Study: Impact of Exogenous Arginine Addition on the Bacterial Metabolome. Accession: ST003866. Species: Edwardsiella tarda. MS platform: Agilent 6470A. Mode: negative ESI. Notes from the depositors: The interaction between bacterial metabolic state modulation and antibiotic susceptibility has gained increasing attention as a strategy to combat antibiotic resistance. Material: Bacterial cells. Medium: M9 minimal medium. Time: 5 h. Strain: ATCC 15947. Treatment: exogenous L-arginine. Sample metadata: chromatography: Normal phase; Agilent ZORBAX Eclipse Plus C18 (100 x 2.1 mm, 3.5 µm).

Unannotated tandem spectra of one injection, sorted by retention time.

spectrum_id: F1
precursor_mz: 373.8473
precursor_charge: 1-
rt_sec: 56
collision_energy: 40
mz: [61.463,65.312,89.193,99.924,103.919,114.398,139.376,218.466,272.642]
intensity: [11,11,10,14,14,10,11,100,12]

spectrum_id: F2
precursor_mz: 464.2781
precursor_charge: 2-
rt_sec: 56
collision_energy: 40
mz: [72.403,78.958,218.582,267.233,279.772,283.801,316.377,395.781,464.275]
intensity: [12,13,100,65,11,38,11,15,63]

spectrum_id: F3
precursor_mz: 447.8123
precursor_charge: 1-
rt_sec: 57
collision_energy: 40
mz: [68.966,71.055,97.992,99.924,199.850,219.208,401.812]
intensity: [12,14,14,39,21,100,17]

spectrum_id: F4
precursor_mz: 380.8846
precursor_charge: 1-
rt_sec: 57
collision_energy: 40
mz: [99.924,116.757,134.289,218.385,224.583,280.658,303.456,332.123,377.086]
intensity: [23,9,9,100,11,12,11,10,10]

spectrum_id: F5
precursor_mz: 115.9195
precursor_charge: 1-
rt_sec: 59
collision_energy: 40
mz: [99.925,115.920]
intensity: [100,47]

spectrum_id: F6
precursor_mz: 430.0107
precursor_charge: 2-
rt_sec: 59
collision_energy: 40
mz: [64.245,78.958,84.056,99.925,126.534,139.829,144.197,222.407,222.434,230.855,580.250,781.064]
intensity: [3,100,3,8,4,3,4,11,6,4,4,9]

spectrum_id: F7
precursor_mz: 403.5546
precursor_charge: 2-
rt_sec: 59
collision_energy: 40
mz: [78.958,81.439,87.223,99.925,100.630,102.947,114.709,117.536,134.046,146.937,199.849,202.185,219.600,219.626,267.232]
intensity: [100,16,17,34,15,26,16,16,21,22,22,18,64,36,52]

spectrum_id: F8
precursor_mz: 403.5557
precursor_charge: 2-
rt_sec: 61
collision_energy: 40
mz: [76.027,78.958,89.444,99.924,102.947,134.046,136.760,148.972,199.850,218.937,218.984,224.817,267.232,643.432]
intensity: [17,100,16,44,23,31,18,16,18,26,34,26,71,18]

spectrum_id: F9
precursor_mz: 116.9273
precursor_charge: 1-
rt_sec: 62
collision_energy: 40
mz: [99.925,100.925,116.928]
intensity: [16,1,100]

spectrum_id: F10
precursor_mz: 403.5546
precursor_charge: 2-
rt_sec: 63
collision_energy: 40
mz: [58.635,60.196,78.958,79.846,84.545,99.925,102.948,134.046,146.938,158.687,158.924,218.620,218.646,267.234,268.241,286.580,293.434,303.406,303.453,403.555,615.781,701.749]
intensity: [16,14,86,13,15,34,14,32,22,15,13,31,100,55,13,13,14,15,14,21,18,17]

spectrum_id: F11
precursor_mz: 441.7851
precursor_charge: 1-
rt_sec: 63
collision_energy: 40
mz: [65.457,130.854,141.761,165.480,188.342,218.468,283.800]
intensity: [13,10,11,10,10,100,22]

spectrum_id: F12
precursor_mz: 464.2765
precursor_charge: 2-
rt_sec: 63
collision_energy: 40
mz: [78.283,78.958,103.880,172.280,188.570,189.214,218.442,218.491,218.814,267.232,283.800,464.279,892.325]
intensity: [22,28,22,21,22,24,42,26,21,100,65,57,22]

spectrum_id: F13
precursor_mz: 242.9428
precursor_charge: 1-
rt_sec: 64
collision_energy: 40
mz: [62.920,118.965,122.893,124.149,142.875,146.960,161.880,170.080,174.955]
intensity: [11,16,29,10,12,78,10,11,100]

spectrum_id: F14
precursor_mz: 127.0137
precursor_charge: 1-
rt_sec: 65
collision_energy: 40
mz: [71.012,83.049,85.028,86.023,99.007,100.039,127.013]
intensity: [6,5,5,15,9,10,100]

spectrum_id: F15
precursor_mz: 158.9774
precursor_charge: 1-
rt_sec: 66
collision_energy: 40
mz: [61.987,70.998,86.992,102.987,114.988,130.982,131.983,158.977]
intensity: [4,7,14,40,8,100,4,6]

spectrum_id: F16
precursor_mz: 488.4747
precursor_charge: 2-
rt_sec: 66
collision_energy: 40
mz: [78.958,99.925,102.948,134.047,135.054,136.908,146.938,147.066,180.900,219.731,358.438,435.462,440.163,445.336,483.160]
intensity: [23,17,19,33,15,17,26,13,17,100,17,33,16,16,16]

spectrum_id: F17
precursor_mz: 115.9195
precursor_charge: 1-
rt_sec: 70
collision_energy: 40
mz: [99.925,115.920]
intensity: [100,66]

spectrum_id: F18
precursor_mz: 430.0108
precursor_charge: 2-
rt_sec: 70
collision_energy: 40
mz: [78.958,98.021,147.511,152.484,159.232,219.953,242.037,252.541,295.367,303.463,306.052,319.148,560.763,587.588,689.640]
intensity: [100,5,4,4,5,30,5,5,5,4,5,5,6,5,5]

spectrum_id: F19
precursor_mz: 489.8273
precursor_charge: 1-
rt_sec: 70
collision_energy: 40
mz: [202.205,219.164,254.270,363.834,421.841]
intensity: [14,100,11,14,21]

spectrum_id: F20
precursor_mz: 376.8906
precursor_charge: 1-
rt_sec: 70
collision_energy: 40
mz: [99.925,100.925,103.919,199.852,218.244,342.252]
intensity: [38,11,13,9,100,9]

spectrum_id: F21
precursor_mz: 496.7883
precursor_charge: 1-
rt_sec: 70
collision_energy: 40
mz: [113.104,146.937,159.069,169.174,191.074,218.150,218.198,218.237,224.818,326.890]
intensity: [32,61,39,37,29,38,38,100,43,33]

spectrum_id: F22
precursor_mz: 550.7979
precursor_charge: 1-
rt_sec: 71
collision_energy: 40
mz: [84.865,99.924,174.955,190.033,243.189,420.089,494.437]
intensity: [46,91,100,53,44,51,46]

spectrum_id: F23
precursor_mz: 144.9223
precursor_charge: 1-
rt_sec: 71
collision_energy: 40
mz: [85.929,99.924,100.932,100.952,101.060,101.950,115.919,116.919]
intensity: [8,20,12,9,4,4,100,8]

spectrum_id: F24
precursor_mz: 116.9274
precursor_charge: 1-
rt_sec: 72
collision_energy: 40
mz: [99.925,100.925,116.928]
intensity: [17,1,100]

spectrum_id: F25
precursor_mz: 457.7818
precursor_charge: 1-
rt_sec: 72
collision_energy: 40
mz: [81.010,99.925,174.955,223.037,223.058]
intensity: [40,57,69,100,47]

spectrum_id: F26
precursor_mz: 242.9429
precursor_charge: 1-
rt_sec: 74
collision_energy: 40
mz: [116.927,118.965,130.942,146.960,174.955,220.934]
intensity: [4,18,3,72,100,7]

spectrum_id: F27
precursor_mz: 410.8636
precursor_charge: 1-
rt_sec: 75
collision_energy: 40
mz: [92.919,99.924,102.948,136.909,146.937,164.849,180.899,190.927,208.839,252.830,274.882,340.781,342.825,381.653]
intensity: [54,24,46,100,64,45,46,72,46,43,25,17,59,18]

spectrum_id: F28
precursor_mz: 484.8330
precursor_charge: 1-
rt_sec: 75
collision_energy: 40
mz: [99.925,128.110,146.937,161.013,180.038,207.058,219.018,219.045,343.731]
intensity: [42,25,30,25,26,27,98,100,27]

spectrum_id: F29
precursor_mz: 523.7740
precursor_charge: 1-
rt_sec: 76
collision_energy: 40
mz: [63.212,86.060,221.533,307.854,375.385]
intensity: [22,24,100,44,25]

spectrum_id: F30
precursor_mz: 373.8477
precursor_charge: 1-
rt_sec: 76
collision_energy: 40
mz: [66.994,99.925,100.070,117.143,156.134,160.105,199.849,224.812,293.360,305.862]
intensity: [63,84,59,59,61,64,73,100,61,90]

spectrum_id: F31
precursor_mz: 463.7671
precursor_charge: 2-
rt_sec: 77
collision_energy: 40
mz: [64.541,64.552,68.522,75.565,76.055,83.583,90.263,96.722,125.240,220.704,267.233,279.769,283.801,389.034,395.779,655.034]
intensity: [21,27,28,22,24,22,23,19,28,100,56,34,57,29,24,26]

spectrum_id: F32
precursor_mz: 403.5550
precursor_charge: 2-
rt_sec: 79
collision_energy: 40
mz: [69.850,78.958,85.850,99.196,99.924,118.164,128.876,134.046,219.353,243.879,267.233,289.439,335.400,479.363,495.836,556.232,599.474]
intensity: [15,59,13,13,16,13,16,20,100,15,40,14,14,15,15,17,15]

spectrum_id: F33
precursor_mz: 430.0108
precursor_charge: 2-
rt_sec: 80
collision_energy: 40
mz: [78.958,79.399,84.433,84.592,94.243,99.909,99.925,105.297,129.789,143.197,147.739,154.686,162.300,175.021,197.898,222.330,281.438,525.552,792.007]
intensity: [100,6,6,6,6,6,7,6,5,7,6,6,6,7,7,25,6,7,6]

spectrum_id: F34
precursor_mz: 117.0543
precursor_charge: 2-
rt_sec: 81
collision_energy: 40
mz: [99.925,100.925]
intensity: [100,9]

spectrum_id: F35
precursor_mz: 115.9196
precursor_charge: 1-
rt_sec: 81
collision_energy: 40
mz: [99.925,115.920]
intensity: [100,55]

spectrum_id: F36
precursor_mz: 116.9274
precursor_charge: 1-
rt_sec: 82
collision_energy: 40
mz: [99.925,100.925,116.928]
intensity: [17,1,100]

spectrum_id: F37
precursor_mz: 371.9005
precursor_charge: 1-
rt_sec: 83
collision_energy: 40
mz: [58.010,99.924,103.919,235.926,248.251,264.230]
intensity: [49,100,54,98,46,39]

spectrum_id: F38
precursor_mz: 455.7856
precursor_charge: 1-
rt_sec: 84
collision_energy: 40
mz: [94.965,305.227,353.775,371.749,386.402,419.017,453.921]
intensity: [94,86,89,100,83,83,77]

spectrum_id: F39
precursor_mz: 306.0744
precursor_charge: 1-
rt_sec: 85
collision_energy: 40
mz: [62.963,78.904,78.958,87.924,99.893,99.924,101.924,102.922,103.919,114.843,118.988,124.950,130.982,160.841,175.016,187.866,191.864,199.850,209.119,215.864,219.229,247.810]
intensity: [19,10,11,28,8,16,17,10,42,9,21,9,11,11,100,8,16,12,9,13,70,19]

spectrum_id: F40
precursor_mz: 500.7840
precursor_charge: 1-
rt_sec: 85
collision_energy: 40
mz: [102.948,146.937,159.159,174.878,199.157,220.260,259.050,336.988,352.852,391.868]
intensity: [90,55,32,34,39,36,33,33,100,40]

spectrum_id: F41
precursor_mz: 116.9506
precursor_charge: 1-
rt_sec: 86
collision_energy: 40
mz: [99.925,100.925]
intensity: [100,8]

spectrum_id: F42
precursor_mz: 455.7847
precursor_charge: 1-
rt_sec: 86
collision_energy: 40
mz: [103.919,146.820,219.274,263.861]
intensity: [16,15,100,17]

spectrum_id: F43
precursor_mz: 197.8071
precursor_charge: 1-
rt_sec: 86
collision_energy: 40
mz: [61.987,78.958,87.924,103.919,108.914,122.893,123.901,141.911,153.899,160.841,162.838,169.907,197.807]
intensity: [11,4,8,57,4,29,16,17,7,38,100,11,78]

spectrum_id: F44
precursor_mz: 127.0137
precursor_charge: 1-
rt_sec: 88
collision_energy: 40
mz: [86.024,127.014]
intensity: [11,100]

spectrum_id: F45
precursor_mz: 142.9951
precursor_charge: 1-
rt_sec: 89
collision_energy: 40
mz: [75.007,113.925,114.988]
intensity: [100,5,7]

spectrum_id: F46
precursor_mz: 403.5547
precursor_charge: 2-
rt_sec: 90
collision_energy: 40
mz: [78.885,78.958,102.457,106.047,111.127,134.046,221.691,221.718,245.548,267.234,354.243,376.461]
intensity: [16,100,18,17,15,38,33,49,17,71,16,22]

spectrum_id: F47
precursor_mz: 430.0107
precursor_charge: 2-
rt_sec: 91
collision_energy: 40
mz: [62.726,78.958,99.924,110.379,125.393,139.963,221.876,222.055,306.385,513.987,667.813,809.124,815.110]
intensity: [4,100,5,5,4,5,5,15,6,5,5,5,5]

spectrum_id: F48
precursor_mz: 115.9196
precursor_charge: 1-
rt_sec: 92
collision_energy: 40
mz: [99.925,115.920]
intensity: [100,65]

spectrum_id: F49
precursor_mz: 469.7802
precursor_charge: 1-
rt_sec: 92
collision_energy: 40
mz: [55.273,108.981,170.965,220.468,220.493]
intensity: [31,35,35,100,52]

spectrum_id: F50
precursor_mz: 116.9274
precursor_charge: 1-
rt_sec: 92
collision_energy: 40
mz: [99.925,100.925,116.928]
intensity: [18,2,100]

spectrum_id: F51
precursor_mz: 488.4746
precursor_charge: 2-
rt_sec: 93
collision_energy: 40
mz: [78.958,93.418,106.583,218.308,219.692,352.851,354.132,435.459,538.151]
intensity: [18,14,15,17,100,19,17,21,18]

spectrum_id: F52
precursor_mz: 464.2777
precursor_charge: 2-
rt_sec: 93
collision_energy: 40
mz: [75.951,90.997,105.119,136.378,137.087,155.088,159.046,218.442,218.495,224.806,224.827,267.233,267.810,282.737,283.800,351.784,381.055,464.278,639.160]
intensity: [19,21,19,20,19,21,20,41,22,24,28,100,27,25,31,21,21,68,24]

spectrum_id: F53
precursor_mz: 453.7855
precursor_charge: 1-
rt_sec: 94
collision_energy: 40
mz: [56.966,96.181,303.445,329.812,401.677]
intensity: [42,45,100,50,45]

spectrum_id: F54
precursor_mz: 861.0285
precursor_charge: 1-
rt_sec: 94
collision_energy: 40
mz: [80.095,80.918,193.826,224.810,224.832,295.940,310.821,324.799,346.291,399.943,682.899,727.104]
intensity: [56,60,62,91,100,64,76,79,78,65,65,72]

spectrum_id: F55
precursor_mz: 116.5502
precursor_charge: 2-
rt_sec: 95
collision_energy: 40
mz: [99.925]
intensity: [100]

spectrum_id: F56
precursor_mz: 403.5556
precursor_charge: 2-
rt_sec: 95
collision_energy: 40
mz: [74.720,78.958,86.406,96.969,99.925,134.046,163.233,219.692,220.900,267.201,267.232,303.452,306.331,403.553,410.649]
intensity: [13,84,18,19,31,42,17,100,17,19,68,16,18,19,18]

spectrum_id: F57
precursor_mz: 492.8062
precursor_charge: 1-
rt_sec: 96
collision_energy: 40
mz: [67.956,218.237,224.808,224.831,279.216,356.834,400.753,467.109,467.201,470.161]
intensity: [49,65,100,80,49,48,47,45,49,45]

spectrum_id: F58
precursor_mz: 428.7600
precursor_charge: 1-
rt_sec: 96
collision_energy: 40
mz: [78.958,85.012,130.092,224.086,224.107,294.834,298.056,316.816,334.839,340.784]
intensity: [100,43,50,57,89,40,53,49,46,56]

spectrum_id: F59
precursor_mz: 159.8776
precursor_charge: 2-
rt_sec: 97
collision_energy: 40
mz: [57.762,61.987,76.387,99.925,103.989,109.606,115.919,115.988,122.893,124.890,127.869,131.983,132.980,141.867,219.231]
intensity: [7,100,8,46,11,8,17,10,20,20,91,72,27,91,69]

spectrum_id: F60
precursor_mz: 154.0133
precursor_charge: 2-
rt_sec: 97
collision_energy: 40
mz: [58.029,59.013,61.987,66.993,68.013,78.958,82.029,84.889,96.959,108.934,110.023,110.983,112.015,112.039,122.893,126.903,140.010,154.013,159.076,163.327,221.422,307.426]
intensity: [13,13,7,11,15,7,86,7,15,8,19,35,7,100,15,7,15,31,7,7,16,8]
